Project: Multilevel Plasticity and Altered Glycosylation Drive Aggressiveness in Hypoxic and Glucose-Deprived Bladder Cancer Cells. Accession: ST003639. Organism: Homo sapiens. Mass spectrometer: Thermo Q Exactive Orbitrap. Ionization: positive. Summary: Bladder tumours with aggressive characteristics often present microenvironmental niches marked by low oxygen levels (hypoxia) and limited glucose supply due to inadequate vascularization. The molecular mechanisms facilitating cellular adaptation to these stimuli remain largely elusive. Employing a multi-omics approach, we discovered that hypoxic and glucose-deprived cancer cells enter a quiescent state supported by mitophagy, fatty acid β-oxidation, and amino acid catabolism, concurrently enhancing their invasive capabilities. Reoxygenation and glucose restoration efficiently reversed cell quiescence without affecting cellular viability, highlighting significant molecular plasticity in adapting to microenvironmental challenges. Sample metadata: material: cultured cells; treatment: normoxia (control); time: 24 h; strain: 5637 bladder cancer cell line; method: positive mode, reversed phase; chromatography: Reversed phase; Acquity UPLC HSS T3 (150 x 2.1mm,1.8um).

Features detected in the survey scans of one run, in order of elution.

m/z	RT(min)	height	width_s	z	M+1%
143.1064	13.92	4.8e4	12	-	-
137.1325	13.92	4.1e4	15	-	-
549.4133	13.95	9.2e4	5	-	-
86.0970	13.95	6.7e4	12	-	-
720.5862	13.97	7.0e4	229	-	-
196.0249	13.97	4.8e4	13	-	-
744.5516	13.99	2.2e5	136	1	50
790.5715	13.99	7.0e4	82	-	-
130.1987	13.99	5.9e4	8	-	-
680.4788	13.99	5.9e4	55	-	-
283.1750	13.99	5.5e4	17	-	-
530.4719	13.99	4.3e4	13	-	-
148.0249	13.99	4.2e4	8	-	-
663.4526	14.01	1.1e5	55	-	-
527.4027	14.01	1.0e5	7	2	68
548.5484	14.01	7.3e4	278	-	-
151.1119	14.01	4.9e4	39	-	-
105.0703	14.01	4.2e4	9	-	-
633.5435	14.04	6.5e4	166	-	-
768.5493	14.04	4.7e4	9	-	-
136.0286	14.06	3.0e5	23	-	-
505.3892	14.06	9.6e4	7	-	-
170.1539	14.06	5.0e4	24	-	-
150.0311	14.08	5.5e4	113	-	-
174.1199	14.08	5.5e4	133	-	-
109.0110	14.10	1.7e5	308	-	-
702.2117	14.10	1.1e5	5	-	-
578.5863	14.10	5.2e4	67	-	-
463.4128	14.10	5.0e4	11	-	-
419.3153	14.13	1.7e5	48	-	-
483.3763	14.13	7.4e4	7	-	-
174.0663	14.13	5.6e4	75	-	-
229.1993	14.13	5.1e4	22	-	-
177.1023	14.15	6.4e4	110	-	-
178.1589	14.15	4.9e4	43	-	-
578.5413	14.17	7.6e4	253	-	-
130.1640	14.17	4.4e4	13	-	-
161.1323	14.17	4.1e4	12	-	-
908.2338	14.19	8.7e4	300	-	-
86.0970	14.19	6.1e4	16	-	-
109.0845	14.19	6.1e4	125	-	-
135.0135	14.19	6.0e4	7	-	-
137.1069	14.19	5.7e4	34	-	-
150.0433	14.19	5.5e4	22	-	-
85.0848	14.19	5.4e4	9	-	-
166.0486	14.19	5.4e4	62	-	-
134.0603	14.19	5.1e4	27	-	-
154.1227	14.19	5.0e4	26	-	-
454.4409	14.19	4.9e4	16	-	-
493.4597	14.19	4.9e4	26	-	-
174.1356	14.19	4.8e4	26	-	-
775.6018	14.19	4.3e4	15	-	-
465.4284	14.19	3.7e4	15	-	-
597.5459	14.21	1.0e5	294	-	-
150.0861	14.21	6.0e4	160	-	-
556.4622	14.21	4.8e4	12	-	-
128.0818	14.21	4.1e4	17	-	-
124.0760	14.21	4.0e4	12	-	-
136.0390	14.24	2.8e5	16	-	-
620.5423	14.24	1.8e5	302	-	-
766.5348	14.24	9.4e4	116	-	-
136.0411	14.24	8.9e4	30	-	-
344.2276	14.24	5.5e4	13	-	-
116.0709	14.24	4.6e4	26	-	-
703.5721	14.24	4.5e4	17	-	-
507.4575	14.24	4.5e4	30	-	-
121.9663	14.24	4.5e4	46	-	-
577.4992	14.24	4.3e4	20	-	-
796.6145	14.24	4.2e4	9	-	-
536.5182	14.24	3.9e4	24	-	-
785.5842	14.26	4.8e4	27	-	-
565.5375	14.28	1.6e5	286	-	-
698.5542	14.30	9.3e4	7	-	-
583.5451	14.30	6.2e4	97	-	-
213.0231	14.30	4.7e4	20	-	-
772.6145	14.33	7.2e4	8	-	-
89.0603	14.33	5.1e4	70	-	-
186.2217	14.33	5.1e4	63	-	-
136.0049	14.35	2.8e5	21	-	-
136.0371	14.39	2.4e5	13	-	-
692.5571	14.39	9.0e4	152	-	-
728.5857	14.39	7.1e4	7	-	-
664.4557	14.39	5.6e4	54	-	-
110.0604	14.42	5.8e4	121	-	-
175.0813	14.42	5.2e4	32	-	-
127.0616	14.42	5.0e4	27	-	-
745.5916	14.42	4.9e4	20	-	-
150.0431	14.44	5.4e4	15	-	-
137.1325	14.44	4.8e4	24	-	-
684.5591	14.46	6.8e4	7	-	-
178.0321	14.46	5.4e4	40	-	-
640.5346	14.48	8.1e4	5	-	-
163.1117	14.48	6.7e4	114	-	-
130.1196	14.48	5.7e4	67	-	-
149.0743	14.48	4.5e4	24	-	-
153.1275	14.48	4.5e4	32	-	-
647.5191	14.48	4.1e4	9	-	-
599.5614	14.51	5.4e4	34	-	-
124.0760	14.51	4.5e4	13	-	-
155.1066	14.51	4.3e4	27	-	-
